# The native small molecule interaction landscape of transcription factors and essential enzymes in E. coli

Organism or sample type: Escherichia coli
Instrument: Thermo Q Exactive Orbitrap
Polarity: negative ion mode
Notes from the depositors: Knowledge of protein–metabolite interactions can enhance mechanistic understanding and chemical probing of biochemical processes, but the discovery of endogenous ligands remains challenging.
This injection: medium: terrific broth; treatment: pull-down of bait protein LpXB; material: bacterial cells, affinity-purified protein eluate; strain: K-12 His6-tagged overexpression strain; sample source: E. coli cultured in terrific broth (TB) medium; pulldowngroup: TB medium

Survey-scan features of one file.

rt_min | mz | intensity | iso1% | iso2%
8.59 | 479.268 | 8.4e4 | - | -
8.59 | 160.060 | 6.9e4 | - | -
8.59 | 172.060 | 6.5e4 | - | -
8.61 | 330.255 | 1.6e5 | - | -
8.61 | 303.236 | 1.4e5 | - | -
8.61 | 155.001 | 1.3e5 | - | -
8.61 | 461.258 | 1.1e5 | - | -
8.63 | 415.233 | 9.4e4 | - | -
8.63 | 244.997 | 8.6e4 | - | -
8.63 | 401.181 | 8.3e4 | - | -
8.64 | 359.298 | 1.1e5 | - | -
8.64 | 151.075 | 1.0e5 | - | -
8.64 | 457.258 | 8.8e4 | - | -
8.64 | 325.165 | 8.1e4 | - | -
8.64 | 246.106 | 7.8e4 | - | -
8.66 | 108.995 | 1.6e5 | - | -
8.66 | 401.291 | 1.3e5 | - | -
8.66 | 244.985 | 1.2e5 | - | -
8.66 | 170.995 | 1.1e5 | - | -
8.66 | 243.051 | 1.0e5 | - | -
8.66 | 387.166 | 8.4e4 | - | -
8.68 | 463.238 | 1.6e5 | - | -
8.68 | 387.239 | 1.4e5 | - | -
8.68 | 151.987 | 1.1e5 | - | -
8.68 | 178.993 | 9.6e4 | - | -
8.70 | 355.140 | 1.0e5 | - | -
8.72 | 265.031 | 1.3e5 | - | -
8.72 | 333.273 | 1.3e5 | - | -
8.72 | 358.277 | 1.1e5 | - | -
8.72 | 339.290 | 1.1e5 | - | -
8.72 | 613.289 | 9.9e4 | - | -
8.72 | 417.286 | 9.2e4 | - | -
8.72 | 429.212 | 8.6e4 | - | -
8.74 | 193.071 | 1.3e5 | - | -
8.74 | 525.219 | 1.2e5 | - | -
8.74 | 168.019 | 1.1e5 | - | -
8.74 | 299.026 | 1.1e5 | - | -
8.74 | 271.155 | 9.6e4 | - | -
8.74 | 369.192 | 9.3e4 | - | -
8.74 | 648.418 | 9.0e4 | - | -
8.76 | 470.260 | 1.4e5 | - | -
8.76 | 385.186 | 1.3e5 | - | -
8.76 | 325.129 | 1.1e5 | - | -
8.76 | 315.181 | 1.0e5 | - | -
8.76 | 154.050 | 1.0e5 | - | -
8.76 | 349.186 | 9.9e4 | - | -
8.76 | 281.103 | 7.9e4 | - | -
8.78 | 195.102 | 8.7e4 | - | -
8.82 | 409.245 | 1.8e5 | - | -
8.82 | 462.295 | 1.7e5 | - | -
8.82 | 349.241 | 1.4e5 | - | -
8.82 | 390.257 | 1.3e5 | - | -
8.82 | 477.289 | 1.2e5 | - | -
8.82 | 529.268 | 1.2e5 | - | -
8.82 | 461.257 | 1.1e5 | - | -
8.82 | 551.343 | 1.1e5 | - | -
8.82 | 198.113 | 1.0e5 | - | -
8.82 | 201.040 | 9.5e4 | - | -
8.84 | 374.272 | 1.2e5 | - | -
8.84 | 333.155 | 9.3e4 | - | -
8.84 | 131.070 | 8.3e4 | - | -
8.86 | 302.985 | 1.6e5 | - | -
8.88 | 538.292 | 1.6e5 | - | -
8.88 | 265.036 | 1.4e5 | - | -
8.88 | 357.319 | 1.3e5 | - | -
8.88 | 575.248 | 1.1e5 | - | -
8.88 | 275.150 | 1.1e5 | - | -
8.88 | 274.138 | 1.1e5 | - | -
8.88 | 327.108 | 1.1e5 | - | -
8.90 | 169.016 | 1.1e5 | - | -
8.90 | 178.993 | 9.7e4 | - | -
8.92 | 283.191 | 1.2e5 | - | -
8.92 | 268.155 | 1.0e5 | - | -
8.94 | 203.092 | 1.4e5 | - | -
8.94 | 439.246 | 1.4e5 | - | -
8.94 | 203.055 | 1.4e5 | - | -
8.94 | 229.144 | 1.3e5 | - | -
8.94 | 216.095 | 1.1e5 | - | -
8.94 | 138.969 | 1.1e5 | - | -
8.94 | 130.050 | 1.0e5 | - | -
8.94 | 297.170 | 9.7e4 | - | -
8.94 | 490.302 | 9.5e4 | - | -
8.95 | 291.144 | 1.5e5 | - | -
8.99 | 353.342 | 1.3e5 | - | -
8.99 | 529.268 | 1.1e5 | - | -
9.01 | 333.155 | 9.5e4 | - | -
9.05 | 527.322 | 1.6e5 | - | -
9.05 | 122.023 | 1.3e5 | - | -
9.05 | 183.010 | 1.3e5 | - | -
9.05 | 127.002 | 1.3e5 | - | -
9.05 | 451.547 | 1.2e5 | - | -
9.05 | 509.242 | 1.2e5 | - | -
9.05 | 339.290 | 1.1e5 | - | -
9.05 | 123.007 | 1.0e5 | - | -
9.05 | 151.042 | 1.0e5 | - | -
9.05 | 185.100 | 9.9e4 | - | -
9.05 | 355.140 | 9.4e4 | - | -
9.09 | 153.018 | 1.4e5 | - | -
9.09 | 179.074 | 1.3e5 | - | -
9.09 | 404.327 | 1.1e5 | - | -
9.09 | 389.181 | 1.0e5 | - | -
9.09 | 415.197 | 9.2e4 | - | -
9.13 | 279.163 | 9.6e4 | - | -
9.13 | 243.018 | 9.2e4 | - | -
9.15 | 244.119 | 1.3e5 | - | -
9.15 | 447.260 | 1.1e5 | - | -
9.15 | 199.133 | 1.0e5 | - | -
9.17 | 179.045 | 9.0e4 | - | -
9.19 | 203.055 | 1.1e5 | - | -
9.19 | 479.286 | 9.6e4 | - | -
9.21 | 313.078 | 1.5e5 | - | -
9.21 | 281.248 | 1.3e5 | - | -
9.21 | 207.138 | 1.2e5 | - | -
9.21 | 359.207 | 1.0e5 | - | -
9.21 | 194.045 | 9.4e4 | - | -
9.21 | 271.154 | 8.3e4 | - | -
9.22 | 369.155 | 1.0e5 | - | -
9.28 | 227.165 | 1.1e5 | - | -
9.28 | 180.065 | 1.1e5 | - | -
9.28 | 247.118 | 9.9e4 | - | -
9.28 | 246.106 | 9.6e4 | - | -
9.28 | 130.050 | 9.4e4 | - | -
9.28 | 179.070 | 8.6e4 | - | -
9.28 | 533.333 | 8.5e4 | - | -
9.30 | 161.044 | 1.0e5 | - | -
9.36 | 369.241 | 1.3e5 | - | -
9.36 | 387.166 | 1.2e5 | - | -
9.36 | 194.081 | 1.2e5 | - | -
9.36 | 139.006 | 1.1e5 | - | -
9.36 | 619.299 | 1.1e5 | - | -
9.36 | 274.137 | 1.0e5 | - | -
9.36 | 143.047 | 9.5e4 | - | -
9.38 | 231.123 | 1.2e5 | - | -
9.38 | 226.072 | 1.2e5 | - | -
9.38 | 325.129 | 1.1e5 | - | -
9.38 | 415.197 | 1.1e5 | - | -
9.38 | 158.081 | 9.6e4 | - | -
9.40 | 158.045 | 1.5e5 | - | -
9.40 | 302.985 | 1.1e5 | - | -
9.40 | 535.349 | 1.0e5 | - | -
9.40 | 195.102 | 8.6e4 | - | -
9.40 | 172.097 | 8.6e4 | - | -
9.42 | 451.549 | 1.6e5 | - | -
9.42 | 201.039 | 1.1e5 | - | -
9.42 | 257.066 | 1.0e5 | - | -
9.42 | 124.998 | 1.0e5 | - | -
9.42 | 343.158 | 9.8e4 | - | -
9.42 | 212.056 | 9.7e4 | - | -
9.42 | 163.075 | 9.1e4 | - | -
9.42 | 215.022 | 9.0e4 | - | -
9.44 | 154.050 | 1.2e5 | - | -
9.44 | 369.155 | 1.0e5 | - | -
9.46 | 172.060 | 1.1e5 | - | -
9.46 | 179.034 | 9.6e4 | - | -
9.48 | 279.163 | 9.1e4 | - | -
9.49 | 115.075 | 9.3e4 | - | -
9.51 | 429.212 | 1.0e5 | - | -
9.51 | 175.060 | 1.0e5 | - | -
9.53 | 311.150 | 1.4e5 | - | -
9.53 | 299.026 | 1.1e5 | - | -
9.53 | 271.155 | 8.7e4 | - | -
9.53 | 154.013 | 7.4e4 | - | -
9.55 | 303.108 | 1.3e5 | - | -
9.55 | 485.212 | 1.3e5 | - | -
9.55 | 533.333 | 1.2e5 | - | -
9.55 | 275.150 | 1.2e5 | - | -
9.55 | 385.150 | 1.1e5 | - | -
9.55 | 170.118 | 9.7e4 | - | -
9.55 | 283.191 | 9.5e4 | - | -
9.55 | 339.290 | 9.2e4 | - | -
9.55 | 333.155 | 8.9e4 | - | -
9.57 | 139.006 | 1.3e5 | - | -
9.57 | 283.082 | 1.1e5 | - | -
9.57 | 717.570 | 1.1e5 | - | -
9.59 | 451.040 | 1.6e5 | - | -
9.65 | 158.081 | 1.3e5 | - | -
9.65 | 257.066 | 1.3e5 | - | -
9.65 | 199.133 | 1.1e5 | - | -
9.67 | 130.050 | 1.1e5 | - | -
9.69 | 129.091 | 9.2e4 | - | -
9.71 | 339.145 | 1.2e5 | - | -
9.71 | 185.100 | 1.2e5 | - | -
9.71 | 303.108 | 1.1e5 | - | -
9.71 | 445.241 | 9.1e4 | - | -
9.71 | 319.139 | 8.6e4 | - | -
9.73 | 125.899 | 1.4e5 | - | -
9.73 | 485.212 | 1.2e5 | - | -
9.73 | 551.343 | 1.2e5 | - | -
9.73 | 299.186 | 1.2e5 | - | -
9.73 | 227.056 | 9.6e4 | - | -
9.73 | 363.166 | 9.2e4 | - | -
9.74 | 196.024 | 1.3e5 | - | -
9.74 | 467.318 | 1.3e5 | - | -
9.74 | 154.013 | 1.0e5 | - | -
9.78 | 451.541 | 1.5e5 | - | -
9.78 | 479.285 | 1.2e5 | - | -
9.78 | 299.026 | 9.7e4 | - | -
9.78 | 165.066 | 8.3e4 | - | -
9.82 | 347.262 | 1.1e5 | - | -
9.82 | 447.315 | 1.0e5 | - | -
9.84 | 355.176 | 1.1e5 | - | -
9.84 | 125.899 | 1.0e5 | - | -
9.84 | 230.986 | 1.0e5 | - | -
9.84 | 983.726 | 8.4e4 | - | -
9.86 | 563.343 | 1.0e5 | - | -
